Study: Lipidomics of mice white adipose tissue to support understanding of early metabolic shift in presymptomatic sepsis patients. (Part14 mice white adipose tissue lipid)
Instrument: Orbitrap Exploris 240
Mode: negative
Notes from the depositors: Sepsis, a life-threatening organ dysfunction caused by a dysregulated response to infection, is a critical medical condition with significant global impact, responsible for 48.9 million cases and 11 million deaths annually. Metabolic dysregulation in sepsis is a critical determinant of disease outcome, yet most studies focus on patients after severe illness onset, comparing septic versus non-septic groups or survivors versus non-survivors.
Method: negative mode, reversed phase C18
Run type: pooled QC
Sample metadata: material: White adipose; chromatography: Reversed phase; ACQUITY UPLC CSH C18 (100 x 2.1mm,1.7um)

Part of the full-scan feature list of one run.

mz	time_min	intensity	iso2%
712.059	5.20	3.5e5	-
996.096	5.21	8.2e5	100
859.130	5.21	7.2e5	-
881.518	5.21	6.7e5	19
977.170	5.21	5.5e5	71
1006.125	5.23	4.5e5	77
932.105	5.23	4.0e5	-
206.973	5.24	1.5e6	-
848.040	5.26	4.9e5	108
780.517	5.26	4.1e5	-
840.008	5.27	1.0e6	39
755.114	5.27	9.6e5	54
838.011	5.27	8.8e5	-
829.116	5.27	7.8e5	-
774.037	5.27	6.5e5	-
784.067	5.27	5.0e5	-
716.466	5.28	1.6e6	-
831.112	5.28	9.1e5	-
595.099	5.28	7.2e5	63
810.132	5.31	1.8e6	-
203.074	5.31	9.3e5	-
817.140	5.31	7.8e5	-
844.064	5.31	6.5e5	-
930.013	5.31	6.1e5	-
938.042	5.31	6.1e5	-
802.123	5.31	5.9e5	-
928.012	5.31	5.7e5	-
201.071	5.31	5.3e5	-
654.086	5.32	2.6e6	33
203.087	5.32	2.1e6	-
811.128	5.32	2.0e6	54
876.037	5.32	1.2e6	-
891.008	5.32	1.0e6	-
845.063	5.32	8.7e5	64
866.008	5.32	7.1e5	-
849.110	5.32	7.0e5	-
901.039	5.32	4.9e5	-
594.121	5.32	4.8e5	-
828.094	5.32	4.4e5	-
841.032	5.32	4.4e5	-
903.034	5.32	4.4e5	-
1014.088	5.32	4.4e5	-
227.495	5.32	3.7e5	-
815.140	5.33	1.2e6	-
893.010	5.33	7.4e5	-
843.064	5.33	6.4e5	-
872.999	5.34	3.1e6	30
833.034	5.34	2.8e6	78
816.143	5.34	1.3e6	-
837.031	5.34	1.2e6	-
867.007	5.34	7.2e5	-
828.152	5.34	4.8e5	-
887.064	5.38	8.9e5	-
905.053	5.38	5.4e5	-
934.081	5.39	8.1e5	-
820.067	5.39	6.7e5	-
819.067	5.39	4.7e5	-
808.036	5.39	3.9e5	-
848.544	5.40	4.8e5	-
800.142	5.40	4.2e5	-
907.130	5.40	3.4e5	-
924.056	5.41	1.1e6	95
898.559	5.41	4.4e5	-
729.178	5.42	2.6e6	56
817.037	5.42	3.6e5	-
1438.303	5.43	9.3e5	-
727.107	5.43	5.6e5	51
949.160	5.43	4.5e5	65
928.054	5.43	3.9e5	-
871.143	5.43	3.1e5	-
842.128	5.44	3.4e6	46
1018.020	5.44	1.4e6	-
655.066	5.44	1.2e6	40
1448.330	5.44	8.4e5	-
818.162	5.44	6.1e5	30
835.165	5.44	3.9e5	76
828.061	5.44	3.6e5	-
847.156	5.44	3.3e5	-
953.212	5.44	3.3e5	78
297.047	5.45	3.1e6	-
875.146	5.45	2.7e6	64
956.152	5.45	2.3e6	85
1007.148	5.45	2.3e6	91
931.130	5.45	2.3e6	42
929.132	5.45	2.0e6	-
939.160	5.45	1.9e6	77
1020.018	5.45	1.9e6	63
741.213	5.45	1.1e6	48
298.047	5.45	5.9e5	-
983.051	5.45	5.6e5	84
225.025	5.45	4.8e5	-
857.182	5.45	4.7e5	27
882.079	5.45	4.2e5	-
1419.376	5.45	3.5e5	-
299.043	5.45	3.5e5	-
827.226	5.45	3.4e5	40
821.116	5.45	3.3e5	63
795.166	5.45	3.2e5	-
1028.049	5.46	2.2e6	109
814.040	5.46	1.4e6	53
371.066	5.46	1.2e6	24
1439.302	5.46	1.1e6	-
1038.077	5.46	9.5e5	86
856.180	5.46	4.9e5	-
704.466	5.46	3.8e5	-
544.458	5.46	3.2e5	-
826.066	5.47	2.0e6	-
849.111	5.47	1.6e6	75
812.041	5.47	1.0e6	-
785.180	5.47	7.4e5	66
224.028	5.47	6.2e5	-
830.103	5.47	4.2e5	-
883.055	5.49	4.6e5	-
846.152	5.49	3.4e5	-
848.151	5.49	3.2e5	-
884.053	5.51	7.6e5	-
799.140	5.52	6.5e5	-
818.069	5.52	5.1e5	-
810.035	5.52	4.1e5	-
801.139	5.53	3.3e5	-
894.085	5.55	1.4e6	-
953.122	5.56	1.9e6	80
886.058	5.56	7.9e5	-
938.043	5.56	6.4e5	78
831.111	5.56	5.5e5	-
793.136	5.56	5.5e5	-
203.082	5.56	3.1e5	-
905.051	5.56	3.1e5	-
946.017	5.56	3.1e5	-
1487.287	5.57	1.7e6	-
671.099	5.57	1.2e6	44
653.086	5.57	7.8e5	39
904.112	5.57	7.2e5	-
744.051	5.57	5.6e5	-
928.013	5.57	5.6e5	93
866.007	5.57	4.8e5	-
901.038	5.57	4.6e5	54
745.049	5.57	4.4e5	-
843.065	5.57	4.1e5	-
891.009	5.57	3.4e5	91
845.066	5.57	3.3e5	-
925.505	5.57	3.1e5	-
846.063	5.57	3.0e5	-
833.035	5.58	1.7e6	79
815.139	5.58	9.8e5	64
876.038	5.58	9.6e5	-
811.128	5.58	9.2e5	39
939.161	5.63	3.1e5	-
819.137	5.64	3.8e5	48
692.466	5.66	2.1e6	15
896.085	5.66	6.1e5	31
906.118	5.66	3.8e5	34
885.196	5.66	3.3e5	62
954.034	5.66	3.1e5	-
885.054	5.67	5.3e5	-
219.845	5.67	3.4e5	-
999.132	5.67	3.4e5	-
774.529	5.68	9.1e5	13
210.950	5.68	4.0e5	-
1000.130	5.68	3.5e5	52
853.107	5.68	3.2e5	28
1007.148	5.69	3.0e6	-
1020.018	5.69	2.6e6	58
1018.020	5.69	2.0e6	-
929.132	5.69	1.8e6	100
849.111	5.69	1.6e6	66
1055.130	5.69	6.0e5	64
1066.025	5.69	4.8e5	52
822.117	5.69	4.7e5	-
1064.026	5.69	4.2e5	-
1026.060	5.69	3.5e5	-
966.156	5.69	3.4e5	-
1052.130	5.69	3.3e5	85
956.154	5.70	2.7e6	82
983.051	5.70	8.4e5	94
823.114	5.70	4.6e5	-
755.133	5.70	3.1e5	54
1015.084	5.71	4.8e5	31
874.560	5.71	4.5e5	-
965.154	5.71	3.4e5	-
206.973	5.74	1.7e6	-
249.978	5.74	7.0e5	-
235.926	5.74	6.9e5	-
883.533	5.75	2.8e6	16
1013.086	5.75	4.9e5	-
256.955	5.75	3.4e5	-
801.119	5.76	4.6e5	-
807.137	5.76	3.7e5	-
882.029	5.76	3.5e5	-
848.040	5.77	2.7e6	83
838.011	5.77	2.0e6	101
857.131	5.77	2.0e6	-
779.115	5.77	1.2e6	88
860.111	5.77	1.2e6	48
808.137	5.77	4.0e5	26
806.140	5.77	3.6e5	-
760.491	5.77	3.3e5	-
892.084	5.78	1.6e6	-
858.069	5.78	1.3e6	39
868.003	5.78	1.2e6	105
884.055	5.78	8.7e5	-
872.000	5.78	7.0e5	-
793.137	5.78	6.0e5	-
653.088	5.78	3.7e5	-
827.982	5.78	3.1e5	-
937.998	5.79	8.1e5	96
948.026	5.79	6.6e5	54
919.075	5.79	6.3e5	87
990.027	5.79	5.4e5	58
829.980	5.79	4.8e5	60
927.968	5.79	3.7e5	-
917.097	5.79	3.6e5	-
951.137	5.79	3.2e5	-
908.053	5.79	3.1e5	-
747.116	5.80	1.8e6	26
727.107	5.80	1.5e6	50
655.067	5.80	1.3e6	45
962.081	5.80	9.3e5	83
824.544	5.80	9.2e5	22
979.129	5.80	8.7e5	86
944.020	5.80	8.7e5	68
853.136	5.80	7.0e5	102
880.153	5.80	6.9e5	73
929.967	5.80	4.6e5	52
853.032	5.80	3.1e5	-
952.051	5.81	1.4e6	103
942.022	5.81	6.7e5	-
806.533	5.81	5.1e5	-
988.029	5.81	4.8e5	-
934.129	5.84	7.2e5	-
952.140	5.84	4.3e5	-
983.051	5.86	9.2e5	-
965.153	5.86	6.8e5	72
965.080	5.86	5.6e5	46
1026.062	5.86	5.4e5	-
1054.129	5.86	4.6e5	-
1066.027	5.86	4.0e5	67
956.152	5.87	3.4e6	82
929.132	5.87	3.1e6	107
849.111	5.87	2.9e6	69
876.147	5.87	1.6e6	42
985.050	5.87	1.1e6	44
821.114	5.87	9.3e5	61
935.126	5.87	7.3e5	34
1055.130	5.87	5.8e5	52
1052.129	5.87	4.1e5	-
731.065	5.87	3.9e5	-
1064.028	5.87	3.2e5	-
680.466	5.89	5.6e5	-
768.015	5.91	6.1e5	107
882.057	5.91	5.8e5	-
772.011	5.91	4.5e5	37
788.073	5.92	3.0e6	72
778.044	5.92	2.7e6	104
798.102	5.92	1.2e6	48
902.113	5.92	8.0e5	65
741.154	5.92	3.9e5	-
733.550	5.92	3.9e5	-
1350.247	5.92	3.8e5	-
894.086	5.93	1.1e6	40
893.088	5.93	8.1e5	-
886.068	5.98	3.5e5	-
653.087	5.99	7.4e5	32
905.112	5.99	6.2e5	47
671.099	6.00	1.6e6	-
883.027	6.00	1.6e6	-
672.100	6.00	1.2e6	-
673.097	6.00	8.9e5	19
815.139	6.00	7.8e5	-
811.128	6.00	7.6e5	48
802.124	6.00	5.8e5	-
833.034	6.01	8.5e5	89
831.112	6.01	7.5e5	-
905.976	6.01	5.0e5	52
891.009	6.01	4.4e5	96
744.051	6.01	4.1e5	-
790.050	6.01	3.7e5	-
826.062	6.01	3.1e5	50
800.544	6.02	1.2e6	17
866.008	6.02	6.1e5	-
928.015	6.02	4.5e5	96
828.154	6.02	3.8e5	-
833.110	6.04	6.5e5	38
876.038	6.04	6.2e5	-
916.009	6.04	3.1e5	84
1090.014	6.06	5.9e5	54
1088.014	6.06	4.7e5	-
1079.984	6.06	4.4e5	48
846.012	6.07	6.4e5	-
1069.096	6.07	3.9e5	91
864.069	6.08	2.9e6	79
856.040	6.08	2.8e6	44
854.042	6.08	2.6e6	-
874.099	6.08	1.3e6	50
817.145	6.08	7.9e5	59
878.121	6.08	5.8e5	-
880.121	6.08	5.1e5	-
844.013	6.08	5.0e5	-
888.147	6.08	3.8e5	-
719.149	6.10	3.2e6	91
746.169	6.10	2.9e6	61
967.104	6.11	2.9e6	-
969.103	6.11	2.3e6	-
824.545	6.11	9.3e5	-
979.133	6.11	8.0e5	-
775.203	6.11	7.8e5	-
786.508	6.11	5.1e5	-
773.204	6.12	1.6e6	-
669.120	6.13	7.3e5	-
774.204	6.14	1.6e6	-
639.127	6.14	1.4e6	-
714.148	6.14	1.3e6	-
713.145	6.14	1.3e6	-
670.121	6.14	5.9e5	-
956.071	6.15	3.3e6	-
567.088	6.15	1.2e6	-
201.071	6.15	1.0e6	-
507.121	6.15	6.1e5	-
896.205	6.16	3.0e6	33
872.182	6.16	2.6e6	30
951.178	6.16	1.8e6	-
931.136	6.16	1.7e6	-
850.561	6.16	1.3e6	-
921.104	6.16	9.6e5	-
581.140	6.16	7.9e5	-
227.495	6.16	6.5e5	-
775.532	6.16	5.9e5	-
902.216	6.17	1.4e6	-
977.095	6.17	1.3e6	-
1016.084	6.17	8.0e5	98
1003.091	6.17	7.9e5	-
857.206	6.17	7.4e5	-
934.132	6.18	1.2e6	-
317.072	6.18	1.2e6	-
656.160	6.18	1.1e6	-
945.203	6.18	9.2e5	-
219.807	6.18	8.1e5	-
219.301	6.18	7.3e5	-
786.527	6.18	6.4e5	-
879.326	6.19	2.8e6	-
932.135	6.19	1.7e6	-
243.053	6.19	1.4e6	-
922.105	6.19	1.2e6	-
994.045	6.19	9.0e5	-
315.058	6.19	6.9e5	-
219.801	6.19	4.9e5	-
203.087	6.20	3.4e6	-
299.043	6.20	2.5e6	-
956.123	6.20	1.9e6	-
203.074	6.20	1.6e6	-
1005.093	6.20	1.3e6	-
219.308	6.20	1.0e6	-
219.557	6.20	1.0e6	-
875.146	6.20	9.8e5	-
858.210	6.20	7.0e5	-
219.551	6.20	6.8e5	-
227.492	6.20	5.6e5	-
803.197	6.21	1.6e6	-
655.158	6.21	1.6e6	-
974.097	6.21	1.5e6	-
774.530	6.21	1.1e6	-
946.203	6.21	1.0e6	-
971.101	6.22	1.1e6	-
657.157	6.22	8.3e5	-
911.195	6.22	5.4e5	-
806.194	6.22	5.3e5	-
242.943	6.24	4.6e5	-
864.164	6.25	1.7e6	-
804.196	6.25	1.1e6	-
763.560	6.25	1.1e6	-
782.535	6.25	8.1e5	-
866.160	6.25	6.0e5	-
863.162	6.26	1.8e6	-
976.135	6.27	2.8e6	59
805.196	6.27	9.0e5	-
970.099	6.28	1.4e6	-
865.163	6.28	1.2e6	-
667.140	6.29	5.8e5	-
755.175	6.30	1.3e6	-
389.076	6.31	8.9e5	-
642.126	6.31	6.5e5	-
786.095	6.31	6.0e5	-
227.495	6.31	4.3e5	-
325.184	6.32	6.5e5	-
785.097	6.32	5.6e5	-
730.093	6.33	2.4e6	34
203.082	6.33	1.4e6	-
417.071	6.33	1.1e6	-
756.175	6.33	9.7e5	-
773.068	6.33	9.5e5	61
878.077	6.33	5.0e5	-
766.094	6.33	4.2e5	-
639.127	6.34	3.3e6	43
1367.350	6.34	3.1e6	-
757.173	6.34	8.5e5	-
594.075	6.34	7.5e5	-
1424.258	6.34	6.3e5	-
567.088	6.34	6.2e5	-
751.160	6.34	6.0e5	-
783.098	6.34	5.8e5	-
